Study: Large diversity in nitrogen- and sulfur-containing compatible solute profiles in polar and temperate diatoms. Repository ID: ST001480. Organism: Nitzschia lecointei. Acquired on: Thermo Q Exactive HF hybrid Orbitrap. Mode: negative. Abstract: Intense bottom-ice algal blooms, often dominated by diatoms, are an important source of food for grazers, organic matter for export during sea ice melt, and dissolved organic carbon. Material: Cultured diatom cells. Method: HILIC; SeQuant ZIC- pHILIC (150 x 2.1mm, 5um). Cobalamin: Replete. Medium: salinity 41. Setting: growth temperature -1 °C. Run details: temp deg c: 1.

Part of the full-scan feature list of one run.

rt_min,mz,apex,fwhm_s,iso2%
9.72,159.067,3.1e5,9,-
9.72,344.021,2.9e5,17,-
9.72,110.035,1.9e5,4,-
9.72,189.077,1.5e5,21,-
9.72,313.024,1.1e5,4,-
9.72,108.056,9.8e4,11,-
9.74,61.036,2.0e5,10,-
9.75,227.454,1.5e5,17,-
9.75,87.044,1.0e5,8,-
9.77,96.008,1.3e5,22,-
9.77,325.033,1.1e5,5,-
9.79,166.054,6.5e5,31,-
9.79,255.233,4.3e5,109,-
9.79,60.957,3.2e5,42,-
9.79,188.995,2.4e5,4,-
9.79,172.957,1.5e5,7,-
9.79,101.060,1.5e5,36,-
9.79,357.016,1.3e5,6,-
9.80,61.017,7.3e5,10,-
9.80,95.975,6.0e5,19,-
9.80,61.027,2.5e5,17,-
9.80,141.001,1.8e5,40,-
9.80,143.107,1.6e5,37,-
9.80,73.028,1.4e5,25,-
9.80,194.906,1.2e5,4,-
9.80,179.056,1.1e5,8,-
9.82,112.039,1.2e5,10,-
9.82,171.138,1.1e5,6,-
9.83,60.869,5.0e5,5,-
9.83,210.059,2.4e5,32,-
9.85,61.017,6.1e5,8,-
9.85,116.928,3.6e5,16,-
9.85,339.905,1.3e5,11,-
9.86,145.051,6.6e5,4,-
9.86,120.056,5.3e5,4,-
9.86,118.040,5.2e5,13,-
9.86,105.045,4.8e5,4,-
9.86,157.051,4.3e5,9,-
9.86,148.051,4.0e5,6,-
9.86,173.082,3.1e5,12,-
9.86,107.043,3.0e5,14,-
9.86,146.072,1.8e5,30,-
9.86,121.040,1.1e5,6,-
9.88,61.009,1.7e5,29,-
9.88,148.952,1.1e5,11,-
9.89,267.025,6.4e5,14,-
9.89,115.075,1.4e5,38,-
9.91,437.071,4.7e5,7,-
9.91,513.077,2.6e5,11,-
9.91,413.064,2.5e5,9,-
9.91,759.125,1.3e5,6,-
9.91,283.637,9.2e4,23,-
9.92,344.969,4.7e5,9,-
9.92,123.901,3.1e5,26,-
9.92,61.004,3.0e5,36,-
9.92,171.006,2.7e5,13,-
9.92,60.979,2.3e5,25,-
9.92,78.918,1.1e5,8,-
9.94,60.869,5.3e5,14,-
9.94,78.958,2.5e5,13,-
9.95,152.995,4.7e5,14,-
9.95,267.013,3.3e5,12,-
9.95,61.036,1.8e5,8,-
9.95,72.992,1.7e5,6,-
9.95,201.077,1.4e5,27,-
9.97,188.997,1.1e5,13,-
9.97,91.021,1.1e5,12,-
9.98,92.024,3.7e5,7,-
9.98,111.055,2.8e5,4,-
9.98,61.027,2.7e5,28,-
9.98,110.035,2.7e5,12,-
9.98,122.035,2.5e5,22,-
10.00,136.051,3.6e5,13,-
10.00,124.051,2.4e5,17,-
10.00,149.046,1.6e5,17,-
10.00,72.008,1.1e5,5,-
10.01,625.135,1.6e5,4,-
10.03,227.457,1.2e5,9,-
10.04,171.067,3.9e5,10,-
10.04,162.067,1.9e5,18,-
10.04,184.062,1.2e5,8,-
10.04,173.046,1.1e5,9,-
10.06,138.066,2.2e5,14,-
10.06,273.121,2.2e5,16,-
10.06,339.047,1.6e5,4,-
10.07,145.051,7.4e5,8,-
10.07,82.029,4.6e5,11,-
10.07,81.045,3.9e5,4,-
10.07,131.035,3.2e5,18,-
10.07,186.078,2.6e5,22,-
10.07,99.019,1.8e5,11,-
10.07,198.078,1.5e5,17,-
10.07,121.040,1.4e5,6,-
10.07,93.008,1.3e5,7,-
10.07,137.035,1.3e5,9,-
10.07,96.056,1.3e5,11,-
10.07,190.073,1.1e5,13,-
10.09,124.006,5.9e5,14,-
10.09,125.899,1.1e5,19,-
10.10,60.979,2.4e5,28,-
10.13,65.013,7.4e5,10,-
10.13,88.003,1.2e5,9,-
10.13,103.003,1.1e5,12,-
10.16,64.000,1.6e5,13,-
10.16,78.918,1.2e5,13,-
10.16,173.093,7.2e4,9,-
10.18,155.001,4.5e5,11,-
10.18,214.080,2.5e5,29,-
10.18,227.454,1.9e5,36,-
10.19,60.947,4.2e5,11,-
10.19,87.044,1.4e5,12,-
10.19,179.035,1.3e5,4,-
10.19,111.005,9.0e4,14,-
10.20,283.265,4.3e5,53,-
10.20,102.055,4.0e5,11,-
10.20,128.034,2.3e5,29,-
10.20,193.014,1.9e5,6,-
10.20,61.998,1.9e5,8,-
10.20,60.974,1.7e5,6,-
10.20,202.083,1.2e5,6,-
10.22,61.115,6.7e5,25,-
10.22,60.869,6.4e5,22,-
10.22,237.025,6.4e5,11,17
10.22,100.985,2.2e5,45,-
10.22,320.173,2.2e5,8,-
10.22,144.981,1.5e5,21,-
10.22,119.016,1.4e5,18,-
10.22,179.056,9.6e4,7,-
10.23,731.196,4.8e5,6,-
10.23,253.003,1.9e5,12,-
10.23,61.005,1.4e5,11,-
10.23,865.234,1.4e5,9,-
10.23,177.040,1.0e5,8,-
10.23,99.008,8.0e4,7,-
10.25,329.074,4.6e5,10,-
10.25,114.935,2.8e5,68,-
10.25,129.003,2.5e5,23,-
10.26,74.024,5.8e5,11,-
10.26,183.014,3.7e5,16,-
10.26,146.024,1.4e5,35,-
10.26,144.975,1.3e5,14,-
10.26,231.099,8.5e4,10,-
10.28,282.102,1.7e5,17,-
10.28,110.993,1.0e5,19,-
10.28,112.039,9.7e4,15,-
10.31,169.098,1.9e5,15,-
10.32,119.034,2.0e5,10,-
10.32,198.992,1.8e5,15,-
10.32,287.192,1.8e5,13,-
10.32,88.003,1.1e5,11,-
10.32,112.985,1.1e5,7,-
10.32,283.637,8.8e4,26,-
10.34,143.034,9.5e4,9,-
10.35,61.017,4.9e5,15,-
10.35,101.023,4.7e5,24,-
10.37,118.040,3.7e5,11,-
10.37,328.125,3.7e5,9,-
10.37,89.023,2.1e5,28,-
10.37,144.056,1.7e5,14,-
10.37,72.008,1.6e5,22,-
10.37,87.044,9.3e4,9,-
10.38,61.004,2.5e5,32,-
10.40,372.152,5.1e5,8,-
10.40,61.036,2.6e5,12,-
10.40,295.049,2.0e5,5,-
10.41,60.957,1.9e5,8,-
10.42,61.027,2.8e5,27,-
10.42,64.000,1.4e5,4,-
10.42,173.046,1.1e5,10,-
10.44,61.017,6.8e5,11,-
10.44,209.067,2.4e5,18,-
10.44,91.021,1.2e5,26,-
10.47,347.096,1.5e5,9,-
10.48,214.080,1.9e5,17,-
10.50,61.009,1.6e5,11,-
10.51,61.002,5.7e5,16,-
10.51,166.022,5.1e5,12,-
10.51,316.089,3.5e5,11,-
10.51,275.075,3.4e5,15,-
10.51,429.162,2.3e5,11,-
10.51,339.905,1.8e5,105,-
10.51,275.063,1.8e5,12,-
10.53,116.933,1.2e5,69,-
10.54,129.018,7.3e5,15,-
10.54,115.003,3.3e5,6,-
10.54,72.992,2.7e5,12,-
10.54,451.145,1.2e5,8,-
10.56,122.032,1.9e5,13,-
10.57,131.070,1.8e5,12,-
10.59,207.051,5.9e5,10,-
10.59,197.043,5.2e5,15,-
10.59,61.027,2.9e5,13,-
10.59,373.112,1.8e5,11,-
10.59,61.037,1.6e5,7,-
10.60,60.869,6.3e5,7,-
10.60,410.203,3.0e5,8,-
10.60,408.163,1.7e5,5,-
10.62,60.957,2.8e5,5,-
10.62,321.050,1.4e5,5,-
10.63,197.030,3.7e5,10,-
